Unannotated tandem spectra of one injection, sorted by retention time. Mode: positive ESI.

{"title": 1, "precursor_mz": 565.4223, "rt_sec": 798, "productMz": [173.096, 258.161, 264.272, 265.272, 282.279, 330.254, 405.373, 544.512, 545.507, 565.426], "relInt": [15, 33, 47, 17, 12, 16, 17, 48, 14, 100]}

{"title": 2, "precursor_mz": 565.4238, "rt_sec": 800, "productMz": [173.096, 258.161, 264.270, 265.255, 282.281, 330.255, 405.374, 544.505, 545.512, 565.423], "relInt": [10, 19, 23, 9, 7, 22, 8, 13, 8, 100]}

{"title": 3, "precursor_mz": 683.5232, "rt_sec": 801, "productMz": [101.067, 118.086, 177.164, 550.497, 669.564, 679.163, 680.498, 680.581, 681.510, 683.523], "relInt": [4, 9, 4, 3, 3, 3, 13, 4, 14, 100]}

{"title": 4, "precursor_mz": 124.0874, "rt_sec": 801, "productMz": [123.093, 123.964, 124.040, 124.088], "relInt": [12, 1, 39, 100]}

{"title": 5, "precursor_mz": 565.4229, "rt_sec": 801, "productMz": [173.095, 258.161, 264.270, 265.259, 282.280, 310.313, 330.252, 544.508, 545.517, 565.423], "relInt": [17, 39, 41, 16, 15, 13, 38, 13, 15, 100]}

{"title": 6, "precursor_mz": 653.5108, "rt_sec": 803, "productMz": [155.088, 320.238, 346.244, 395.730, 587.459, 612.416, 650.486, 651.446, 651.491, 653.511], "relInt": [8, 8, 9, 8, 11, 8, 13, 14, 48, 100]}

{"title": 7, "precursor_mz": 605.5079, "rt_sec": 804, "productMz": [95.082, 323.256, 324.271, 571.511, 587.514, 589.507, 602.483, 603.412, 603.492, 605.512], "relInt": [5, 8, 4, 5, 5, 5, 12, 15, 29, 100]}

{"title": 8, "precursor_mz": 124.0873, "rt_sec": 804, "productMz": [107.060, 124.088], "relInt": [2, 100]}

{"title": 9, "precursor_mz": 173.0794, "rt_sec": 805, "productMz": [130.061, 131.068, 145.076, 173.081], "relInt": [16, 7, 7, 100]}

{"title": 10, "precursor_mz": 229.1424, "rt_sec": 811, "productMz": [107.063, 130.087, 142.984, 149.067, 163.962, 184.892, 186.934, 210.883, 212.147, 229.142], "relInt": [5, 6, 5, 5, 13, 4, 5, 5, 8, 100]}

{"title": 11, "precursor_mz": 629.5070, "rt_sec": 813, "productMz": [140.881, 248.170, 267.138, 324.205, 325.223, 613.528, 626.471, 627.431, 627.496, 629.511], "relInt": [5, 5, 23, 37, 4, 9, 6, 5, 67, 100]}

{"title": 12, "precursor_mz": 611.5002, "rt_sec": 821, "productMz": [145.981, 217.084, 263.168, 330.248, 370.233, 608.423, 608.458, 609.430, 609.484, 611.499], "relInt": [3, 5, 7, 3, 12, 5, 6, 6, 37, 100]}

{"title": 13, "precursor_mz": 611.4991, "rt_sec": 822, "productMz": [131.091, 145.092, 147.115, 263.168, 330.263, 370.231, 608.421, 609.419, 609.484, 611.501], "relInt": [3, 3, 3, 5, 5, 18, 23, 8, 49, 100]}

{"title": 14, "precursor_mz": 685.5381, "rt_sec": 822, "productMz": [101.071, 132.990, 244.208, 263.165, 264.165, 445.356, 682.432, 682.492, 683.518, 685.538], "relInt": [12, 3, 3, 5, 4, 3, 4, 3, 30, 100]}

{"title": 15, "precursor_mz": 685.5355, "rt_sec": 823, "productMz": [101.071, 151.153, 263.166, 290.966, 631.472, 682.487, 682.528, 683.533, 683.638, 685.534], "relInt": [7, 2, 4, 2, 2, 2, 2, 16, 2, 100]}

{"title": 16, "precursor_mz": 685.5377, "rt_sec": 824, "productMz": [101.068, 263.165, 585.458, 586.437, 609.483, 631.469, 682.546, 683.258, 683.516, 685.539], "relInt": [6, 5, 2, 3, 2, 2, 4, 2, 23, 100]}

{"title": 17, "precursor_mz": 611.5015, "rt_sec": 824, "productMz": [217.082, 263.172, 330.252, 512.389, 608.418, 609.330, 609.437, 609.481, 609.561, 611.500], "relInt": [5, 5, 10, 4, 33, 5, 12, 40, 6, 100]}

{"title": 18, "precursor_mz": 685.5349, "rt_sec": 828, "productMz": [101.072, 407.310, 485.409, 587.452, 612.491, 631.466, 682.540, 683.516, 683.578, 685.538], "relInt": [4, 2, 2, 2, 2, 2, 5, 6, 2, 100]}

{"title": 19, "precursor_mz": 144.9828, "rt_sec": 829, "productMz": [121.966, 122.971, 123.967, 128.106, 131.961, 142.106, 144.981], "relInt": [100, 4, 10, 6, 18, 4, 59]}

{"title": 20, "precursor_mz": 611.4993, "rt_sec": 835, "productMz": [177.095, 263.166, 356.220, 471.379, 492.545, 565.562, 599.769, 608.480, 609.489, 611.502], "relInt": [4, 4, 4, 4, 4, 6, 3, 8, 46, 100]}

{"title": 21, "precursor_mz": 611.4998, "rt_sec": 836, "productMz": [134.998, 223.133, 263.171, 356.218, 492.557, 497.383, 608.488, 609.429, 609.484, 611.500], "relInt": [4, 5, 4, 3, 3, 4, 5, 5, 40, 100]}

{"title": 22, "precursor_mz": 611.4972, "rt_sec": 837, "productMz": [135.118, 223.133, 263.165, 281.260, 497.405, 556.117, 568.445, 608.456, 609.484, 611.501], "relInt": [4, 4, 4, 4, 4, 4, 4, 6, 46, 100]}

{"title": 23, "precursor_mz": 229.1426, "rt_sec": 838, "productMz": [119.979, 148.087, 150.067, 162.091, 183.984, 184.888, 189.114, 211.121, 213.137, 229.144], "relInt": [9, 4, 5, 5, 10, 6, 6, 7, 15, 100]}

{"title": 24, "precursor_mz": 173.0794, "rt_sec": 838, "productMz": [98.990, 127.110, 130.063, 133.063, 170.960, 173.078], "relInt": [9, 7, 13, 6, 6, 100]}

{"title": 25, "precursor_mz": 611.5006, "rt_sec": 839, "productMz": [80.945, 217.085, 223.132, 263.162, 511.423, 601.106, 608.477, 608.528, 609.485, 611.498], "relInt": [4, 5, 6, 7, 4, 4, 12, 7, 43, 100]}

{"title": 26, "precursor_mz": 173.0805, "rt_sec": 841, "productMz": [130.068, 150.008, 173.081], "relInt": [19, 13, 100]}

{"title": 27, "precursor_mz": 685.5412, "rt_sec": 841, "productMz": [119.086, 169.052, 226.095, 429.819, 512.471, 669.318, 682.555, 683.451, 683.502, 685.537], "relInt": [4, 2, 3, 3, 3, 2, 4, 5, 11, 100]}

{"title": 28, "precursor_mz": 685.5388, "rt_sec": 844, "productMz": [223.135, 485.393, 487.352, 615.513, 629.450, 682.549, 682.639, 683.463, 683.509, 685.539], "relInt": [2, 2, 2, 4, 3, 5, 2, 4, 10, 100]}

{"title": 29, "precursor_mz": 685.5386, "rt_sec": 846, "productMz": [81.035, 115.038, 263.185, 275.186, 306.195, 614.553, 636.822, 682.539, 683.518, 685.539], "relInt": [3, 3, 4, 4, 4, 4, 3, 8, 10, 100]}

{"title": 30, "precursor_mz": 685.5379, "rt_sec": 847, "productMz": [487.415, 614.516, 615.467, 682.121, 682.473, 682.544, 682.797, 683.113, 683.511, 685.536], "relInt": [3, 4, 4, 4, 4, 9, 3, 3, 10, 100]}

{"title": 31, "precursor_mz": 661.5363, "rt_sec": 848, "productMz": [263.161, 267.182, 519.397, 590.475, 658.491, 658.552, 658.607, 659.462, 659.527, 661.536], "relInt": [16, 6, 5, 5, 14, 15, 7, 4, 22, 100]}

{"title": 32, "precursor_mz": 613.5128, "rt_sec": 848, "productMz": [121.101, 222.164, 223.120, 471.377, 493.495, 597.835, 610.494, 611.391, 611.504, 613.513], "relInt": [4, 4, 5, 12, 6, 4, 24, 12, 77, 100]}

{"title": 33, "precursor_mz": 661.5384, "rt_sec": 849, "productMz": [263.166, 421.364, 590.469, 608.922, 657.530, 658.418, 658.546, 659.479, 659.524, 661.538], "relInt": [9, 6, 5, 6, 7, 6, 16, 6, 27, 100]}

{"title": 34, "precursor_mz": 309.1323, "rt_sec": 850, "productMz": [101.067, 111.115, 160.075, 240.973, 242.939, 276.107, 307.181, 309.131], "relInt": [11, 7, 5, 10, 10, 18, 6, 100]}

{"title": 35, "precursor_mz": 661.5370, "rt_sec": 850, "productMz": [173.132, 462.415, 527.761, 591.462, 658.435, 658.485, 658.541, 659.428, 659.526, 661.537], "relInt": [3, 3, 4, 6, 6, 11, 16, 5, 29, 100]}

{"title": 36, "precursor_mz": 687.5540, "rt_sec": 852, "productMz": [223.132, 263.165, 370.235, 633.492, 634.479, 684.516, 685.367, 685.440, 685.535, 687.551], "relInt": [4, 8, 4, 4, 4, 8, 4, 4, 76, 100]}

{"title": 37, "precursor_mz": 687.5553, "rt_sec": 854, "productMz": [101.070, 263.166, 487.412, 545.423, 667.777, 684.522, 685.224, 685.427, 685.537, 687.551], "relInt": [3, 4, 2, 3, 4, 4, 3, 5, 37, 100]}

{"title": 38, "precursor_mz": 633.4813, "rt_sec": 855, "productMz": [173.063, 227.101, 333.283, 529.918, 565.447, 566.463, 630.521, 631.461, 631.527, 633.482], "relInt": [3, 6, 4, 3, 5, 4, 15, 15, 36, 100]}

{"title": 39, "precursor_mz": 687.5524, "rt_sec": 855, "productMz": [98.917, 195.147, 223.129, 263.161, 633.495, 683.520, 685.422, 685.533, 685.642, 687.552], "relInt": [3, 4, 4, 3, 4, 4, 6, 34, 4, 100]}

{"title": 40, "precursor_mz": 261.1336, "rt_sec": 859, "productMz": [161.971, 183.930, 201.095, 259.320, 261.134], "relInt": [8, 8, 4, 11, 100]}

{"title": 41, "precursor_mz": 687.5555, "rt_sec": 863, "productMz": [101.072, 263.162, 447.376, 448.373, 547.436, 629.270, 684.571, 685.431, 685.533, 687.556], "relInt": [4, 5, 3, 2, 4, 2, 4, 4, 12, 100]}

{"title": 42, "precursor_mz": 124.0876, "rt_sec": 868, "productMz": [123.055, 123.092, 123.960, 124.041, 124.087], "relInt": [1, 14, 1, 11, 100]}

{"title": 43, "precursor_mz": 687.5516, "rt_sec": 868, "productMz": [99.044, 101.071, 263.164, 447.385, 566.501, 684.554, 685.426, 685.476, 685.548, 687.552], "relInt": [2, 2, 4, 2, 2, 5, 4, 2, 8, 100]}

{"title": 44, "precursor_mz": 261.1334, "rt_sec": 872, "productMz": [80.946, 90.980, 147.017, 160.035, 192.078, 206.120, 219.124, 222.866, 240.862, 261.130], "relInt": [18, 25, 21, 16, 16, 16, 9, 11, 12, 100]}

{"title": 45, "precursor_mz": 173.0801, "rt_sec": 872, "productMz": [130.062, 173.079], "relInt": [7, 100]}

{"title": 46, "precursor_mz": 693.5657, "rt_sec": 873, "productMz": [353.276, 633.495, 634.496, 689.568, 690.576, 691.461, 691.553, 691.602, 691.779, 693.565], "relInt": [2, 3, 3, 2, 3, 4, 2, 4, 2, 100]}

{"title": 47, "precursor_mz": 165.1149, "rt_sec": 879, "productMz": [107.051, 107.065, 119.972, 121.059, 124.087, 125.079, 136.979, 148.086, 162.009, 165.112], "relInt": [6, 13, 10, 6, 15, 4, 3, 11, 4, 100]}

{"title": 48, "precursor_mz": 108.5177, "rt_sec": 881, "productMz": [85.009, 87.006, 96.018, 97.008, 98.015, 100.015, 105.014, 106.015], "relInt": [36, 93, 20, 92, 100, 28, 29, 42]}

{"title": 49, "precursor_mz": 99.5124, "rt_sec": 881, "productMz": [77.999, 78.947, 78.982, 87.004, 88.003, 88.994, 90.950, 92.004, 97.009, 98.007], "relInt": [6, 7, 8, 4, 27, 6, 8, 5, 100, 20]}

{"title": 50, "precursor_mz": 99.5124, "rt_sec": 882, "productMz": [78.996, 86.988, 87.004, 88.004, 88.021, 90.949, 92.948, 96.010, 97.010, 98.008], "relInt": [5, 5, 32, 11, 3, 8, 5, 41, 100, 29]}

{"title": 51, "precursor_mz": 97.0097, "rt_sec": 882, "productMz": [87.004, 94.065, 97.010], "relInt": [100, 22, 60]}

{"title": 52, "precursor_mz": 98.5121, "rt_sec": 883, "productMz": [77.998, 86.003, 87.004, 88.004, 90.012, 91.002, 92.949, 95.008, 96.008, 97.009], "relInt": [10, 10, 100, 11, 8, 7, 12, 8, 76, 51]}

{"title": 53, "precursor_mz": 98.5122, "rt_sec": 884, "productMz": [77.996, 86.005, 87.004, 88.006, 88.021, 88.992, 89.005, 92.938, 96.008, 97.010], "relInt": [9, 7, 82, 18, 7, 3, 7, 7, 100, 40]}

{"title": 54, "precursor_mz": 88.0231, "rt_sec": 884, "productMz": [74.931, 78.000], "relInt": [23, 100]}

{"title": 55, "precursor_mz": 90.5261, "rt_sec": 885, "productMz": [74.938, 78.000, 87.004, 88.005, 88.021, 89.002], "relInt": [6, 12, 100, 20, 18, 4]}

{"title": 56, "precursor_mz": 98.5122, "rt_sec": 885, "productMz": [74.936, 77.999, 87.004, 88.007, 90.949, 96.009, 97.011], "relInt": [8, 10, 100, 25, 6, 94, 58]}

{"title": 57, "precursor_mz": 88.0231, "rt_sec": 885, "productMz": [77.998, 86.006], "relInt": [100, 88]}

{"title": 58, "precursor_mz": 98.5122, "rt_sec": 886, "productMz": [78.997, 86.008, 87.003, 88.005, 89.947, 95.016, 96.008, 97.011], "relInt": [10, 15, 81, 23, 10, 21, 100, 38]}

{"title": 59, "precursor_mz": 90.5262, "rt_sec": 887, "productMz": [79.017, 87.004, 88.003, 88.023, 89.003], "relInt": [18, 100, 10, 21, 4]}

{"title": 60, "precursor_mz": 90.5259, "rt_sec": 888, "productMz": [77.998, 78.994, 79.017, 80.068, 86.911, 86.940, 87.003, 88.003, 88.023], "relInt": [9, 5, 5, 2, 2, 4, 100, 9, 18]}

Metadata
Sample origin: Mus musculus
Acquired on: maXis
Preparation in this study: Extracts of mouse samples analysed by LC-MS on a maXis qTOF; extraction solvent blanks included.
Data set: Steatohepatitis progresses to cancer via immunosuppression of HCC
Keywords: HCC, NAFLD, NASH
Repository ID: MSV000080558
